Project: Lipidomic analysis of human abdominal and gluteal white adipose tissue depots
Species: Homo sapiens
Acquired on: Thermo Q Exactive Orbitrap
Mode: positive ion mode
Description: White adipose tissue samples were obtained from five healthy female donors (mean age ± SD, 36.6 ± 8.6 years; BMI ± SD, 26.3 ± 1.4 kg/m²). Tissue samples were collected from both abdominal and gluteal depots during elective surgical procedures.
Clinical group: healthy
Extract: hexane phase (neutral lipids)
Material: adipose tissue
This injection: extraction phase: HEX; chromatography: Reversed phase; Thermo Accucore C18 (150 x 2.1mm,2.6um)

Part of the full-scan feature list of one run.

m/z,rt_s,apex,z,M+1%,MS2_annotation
868.740,1137,6.6e7,1,59,TG 52:6; C55H94O6 [M+NH4]+
873.694,1137,2.7e6,1,72,C55H94NaO6+
870.642,1137,1.9e6,-,-,
920.771,1139,2.2e8,1,66,
925.725,1139,8.1e6,1,69,
972.800,1139,5.3e6,1,84,TG 60:10; C63H102O6 [M+NH4]+
832.740,1142,1.7e8,1,59,TG 49:3; C52H94O6 [M+NH4]+
780.709,1142,1.0e8,1,52,TG 45:1; C48H90O6 [M+NH4]+
785.663,1142,5.2e6,1,58,C48H90NaO6+
837.695,1144,9.3e6,1,54,
804.779,1144,2.7e6,1,47,
912.762,1144,2.1e6,1,80,
806.725,1147,1.4e8,1,54,TG 47:2; C50H92O6 [M+NH4]+
884.771,1147,8.1e7,1,62,
811.681,1147,7.3e6,1,57,
889.726,1147,3.8e6,1,70,
858.756,1150,1.8e8,1,59,TG 51:4; C54H96O6 [M+NH4]+
754.693,1150,3.9e7,1,52,TG 43:0; C46H88O6 [M+NH4]+
863.711,1150,9.2e6,1,56,C54H96O6 [M+Na]+
759.650,1150,2.3e6,1,49,C46H88NaO6+
948.802,1152,1.0e8,1,67,
927.741,1152,1.8e7,1,61,
934.786,1152,7.3e6,1,62,TG 57:8; C60H100O6 [M+NH4]+
953.755,1152,4.7e6,1,64,
943.716,1152,2.9e6,1,70,
921.830,1152,2.4e6,-,-,
922.786,1155,4.5e8,1,65,TG 56:7; C59H100O6 [M+NH4]+
910.786,1155,8.5e6,1,67,TG 55:6; C58H100O6 [M+NH4]+
851.711,1158,3.3e7,1,58,C53H96O6 [M+Na]+
867.682,1158,3.9e6,1,66,
919.699,1158,2.3e6,1,63,
909.773,1160,6.0e6,-,-,
974.818,1160,3.6e6,1,61,C63H108NO6+
825.695,1163,2.7e7,1,53,C51H94O6 [M+Na]+
820.660,1163,8.9e6,1,53,
521.458,1163,8.7e6,1,34,C33H62O5 [M+H-H2O]+
841.668,1163,3.0e6,-,-,
576.508,1163,2.9e6,-,-,
603.535,1163,2.6e6,-,-,C39H71O4+
604.538,1163,1.8e6,-,-,
820.741,1165,1.3e9,1,56,TG 48:2; C51H94O6 [M+NH4]+
549.489,1171,6.4e6,1,38,C35H66O5 [M+H-H2O]+
547.473,1171,5.4e6,-,-,C35H63O4+
846.647,1171,3.7e6,-,-,
846.756,1173,1.7e9,1,59,TG 50:3; C53H96O6 [M+NH4]+
898.786,1173,1.4e9,1,63,TG 54:5; C57H100O6 [M+NH4]+
794.725,1173,6.4e8,1,54,
903.742,1173,1.5e7,1,66,C57H100O6 [M+Na]+
601.519,1173,5.0e6,1,38,C39H70O5 [M+H-H2O]+
577.521,1173,2.8e6,-,-,
898.694,1176,9.2e6,1,57,
799.678,1176,9.0e6,1,59,
846.823,1176,5.3e6,1,78,
495.441,1176,3.1e6,1,44,
573.489,1176,2.7e6,1,53,
829.729,1176,1.9e6,-,-,C53H97O6+
872.702,1184,1.1e7,1,56,
575.504,1184,6.1e6,-,-,C37H67O4+
523.474,1184,6.1e6,1,39,C33H64O5 [M+H-H2O]+
872.658,1184,5.6e6,1,61,
821.679,1184,3.2e6,-,-,
599.505,1184,3.1e6,1,53,
872.910,1184,2.7e6,-,-,
872.772,1186,2.1e9,1,61,
768.709,1186,2.0e8,1,52,
948.802,1186,4.8e7,1,67,
884.772,1189,8.2e6,-,-,TG 53:5; C56H98O6 [M+NH4]+
773.668,1189,3.5e6,1,63,
872.633,1189,2.6e6,1,67,
877.726,1191,3.7e7,1,62,
893.702,1191,5.0e6,1,44,
855.743,1191,4.8e6,1,49,
806.722,1191,2.4e6,1,55,TG 47:2; C50H92O6 [M+NH4]+
910.787,1194,1.0e7,1,67,TG 55:6; C58H100O6 [M+NH4]+
577.521,1194,2.0e6,-,-,
945.711,1194,1.9e6,-,-,
922.787,1197,3.4e8,1,66,
927.741,1197,8.9e6,1,62,
834.756,1199,3.7e8,1,58,TG 49:2; C52H96O6 [M+NH4]+
886.787,1199,2.3e8,1,64,TG 53:4; C56H100O6 [M+NH4]+
839.711,1199,1.0e7,1,56,
891.741,1199,5.6e6,1,71,
780.708,1202,2.1e6,1,69,TG 45:1; C48H90O6 [M+NH4]+
896.771,1205,9.3e7,1,63,TG 54:6; C57H98O6 [M+NH4]+
901.729,1205,2.9e6,1,53,
860.772,1207,7.0e8,1,60,TG 51:3; C54H98O6 [M+NH4]+
950.817,1207,1.3e8,1,67,TG 58:7; C61H104O6 [M+NH4]+
865.726,1207,2.0e7,1,55,
881.699,1207,2.2e6,1,51,
808.740,1210,3.1e8,1,56,
912.802,1210,3.0e7,1,61,TG 55:5; C58H102O6 [M+NH4]+
813.695,1210,9.4e6,1,69,
936.802,1210,8.5e6,1,65,TG 57:7; C60H102O6 [M+NH4]+
976.832,1210,8.0e6,1,77,TG 60:8; C63H106O6 [M+NH4]+
955.773,1210,3.6e6,1,63,C61H104NaO6+
860.840,1210,2.4e6,1,80,
924.802,1212,7.7e8,1,64,TG 56:6; C59H102O6 [M+NH4]+
929.757,1212,2.5e7,1,58,C59H102NaO6+
945.733,1212,2.9e6,1,66,
881.781,1212,2.3e6,-,-,
